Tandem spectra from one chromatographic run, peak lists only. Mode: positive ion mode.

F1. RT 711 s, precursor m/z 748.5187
strong (>30%): 725.503 725.835 726.170 726.501
medium (5-30%): 726.842
weak (<5%): 725.655 727.163 744.841 745.179 745.507 745.835

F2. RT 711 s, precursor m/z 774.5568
strong (>30%): 725.500 725.837 726.169 726.501
medium (5-30%): 86.106 438.292 447.300 540.871 679.471 725.561 726.843 737.506 754.860 755.192 755.516 771.537 771.873 772.531

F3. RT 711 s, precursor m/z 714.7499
strong (>30%): 117.096 186.128 351.230 380.250 389.254 409.270 409.771 438.290 447.301 467.311 496.333 505.338 525.354 554.376
medium (5-30%): 233.180 496.830 525.854 563.372

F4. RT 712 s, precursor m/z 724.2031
strong (>30%): 175.136 186.128 380.250 389.252 409.268 438.291 447.294 467.312 467.814 496.333 496.834 505.337 525.354 525.856 563.380 612.420 621.419 679.458

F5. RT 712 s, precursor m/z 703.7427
strong (>30%): 226.956 453.292 656.200 667.438 700.220 700.465 700.714 700.777 700.979 701.491 701.821

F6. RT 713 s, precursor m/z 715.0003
strong (>30%): 175.136 351.231 380.248 409.269 438.293 438.793 447.295 467.311 467.815 496.334 505.333 525.354 554.371 713.497
medium (5-30%): 157.108 389.252 409.774 429.281

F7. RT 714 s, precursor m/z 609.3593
strong (>30%): 606.394 607.326 607.364 607.401

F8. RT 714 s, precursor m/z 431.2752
strong (>30%): 158.968 428.339 429.251 429.324
medium (5-30%): 90.980 226.955

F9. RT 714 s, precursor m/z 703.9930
strong (>30%): 158.969 163.005 226.957 438.280 526.341 667.206 667.451 700.721 701.472 702.486

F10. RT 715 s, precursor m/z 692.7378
strong (>30%): 678.468 689.213 689.461 689.718 689.965
medium (5-30%): 439.275 548.378 677.952 678.718 678.961 688.968

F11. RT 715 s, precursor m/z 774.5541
strong (>30%): 725.499 725.834 726.166 726.510
medium (5-30%): 361.227 409.271 419.260 424.272 438.298 447.298 453.291 482.321 496.340 505.337 511.345 525.350 726.841 771.872

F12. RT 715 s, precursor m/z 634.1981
strong (>30%): 226.952 598.397 630.911 631.503 632.430

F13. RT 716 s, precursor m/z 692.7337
strong (>30%): 677.944 678.205 678.721 688.969 689.216 689.468 689.979
medium (5-30%): 133.090 158.958 226.959 468.812 482.320 656.435 689.939

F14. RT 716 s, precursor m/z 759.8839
strong (>30%): 740.186 740.516 740.836
medium (5-30%): 409.269 409.771 460.302 467.313 496.330 518.352 621.422 645.192 714.726 715.227 741.175 741.506 757.529

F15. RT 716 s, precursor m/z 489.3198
strong (>30%): 487.328 487.359
medium (5-30%): 184.985 486.320 486.404

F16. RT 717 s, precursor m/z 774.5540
strong (>30%): 467.313 569.379 725.496 725.833 726.171 726.501 773.027
medium (5-30%): 361.220 380.252 424.277 453.295 482.322 496.333 496.833 511.335 511.840 656.443 772.530

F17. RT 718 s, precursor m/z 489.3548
strong (>30%): 487.327
medium (5-30%): 486.350 487.257

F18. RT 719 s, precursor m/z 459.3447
strong (>30%): 456.328 457.324
medium (5-30%): 90.980 456.272

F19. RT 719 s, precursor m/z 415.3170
strong (>30%): 412.308 413.310
medium (5-30%): 371.240

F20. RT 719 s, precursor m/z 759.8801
strong (>30%): 117.092 132.106 216.923 380.241 402.257 409.264 431.279 438.297 460.307 467.301 496.325 525.352 563.378 723.489 737.508 740.176 740.493 757.268

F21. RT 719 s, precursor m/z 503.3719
strong (>30%): 500.355 501.343
medium (5-30%): 162.998 501.288

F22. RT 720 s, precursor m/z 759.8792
strong (>30%): 81.035 132.104 157.126 351.224 389.250 402.256 409.267 431.286 460.300 467.310 489.323 496.328 496.832 525.343 583.388 692.969 723.485 740.172

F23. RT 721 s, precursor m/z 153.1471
strong (>30%): 96.085 125.111 151.126
medium (5-30%): 97.082 111.097

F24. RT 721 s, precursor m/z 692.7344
strong (>30%): 133.089 226.955 395.252 475.303 657.925 679.456 689.215
medium (5-30%): 613.405

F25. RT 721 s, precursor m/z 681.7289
strong (>30%): 678.200 678.446 678.712 679.454 679.944
medium (5-30%): 226.949 424.275 577.381 644.940 666.454 679.384

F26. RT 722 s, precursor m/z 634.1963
strong (>30%): 158.966 176.069 226.954 432.275 467.312 554.884 599.398 631.489 632.055 632.448

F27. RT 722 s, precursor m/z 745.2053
strong (>30%): 725.498 725.837 726.170
medium (5-30%): 389.252 409.265 438.296 447.295 467.314 525.354 583.390 679.459 725.737 725.988 726.501 726.836 737.509 742.760 743.011

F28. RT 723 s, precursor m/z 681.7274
strong (>30%): 226.955 562.373 584.398 677.956 678.206 678.264 678.457 678.710 678.953 679.459 679.953
medium (5-30%): 80.953 388.244 447.285 591.401 666.227

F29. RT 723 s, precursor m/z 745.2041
strong (>30%): 725.501 725.833 726.165
medium (5-30%): 351.224 380.248 409.266 438.288 467.307 496.837 525.353 554.363 726.501 726.838 729.237 737.506 742.508 742.758 743.509

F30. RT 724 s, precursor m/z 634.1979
strong (>30%): 158.968 226.955 363.213 461.791 496.831 525.358 526.355 631.446 632.075 632.439

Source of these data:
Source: Mus musculus
Acquired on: impact
Material: feces
Treatment: Trypanosoma cruzi infection (CL+Luc)
Extract: 50% methanol
Health: Chagas disease (infected)
Time: day 21 post-infection
Latitude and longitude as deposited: 32.84 N, 117.26 W
Method: LC-MS C18 positive ESI, maXis Impact
Infection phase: post
Accession: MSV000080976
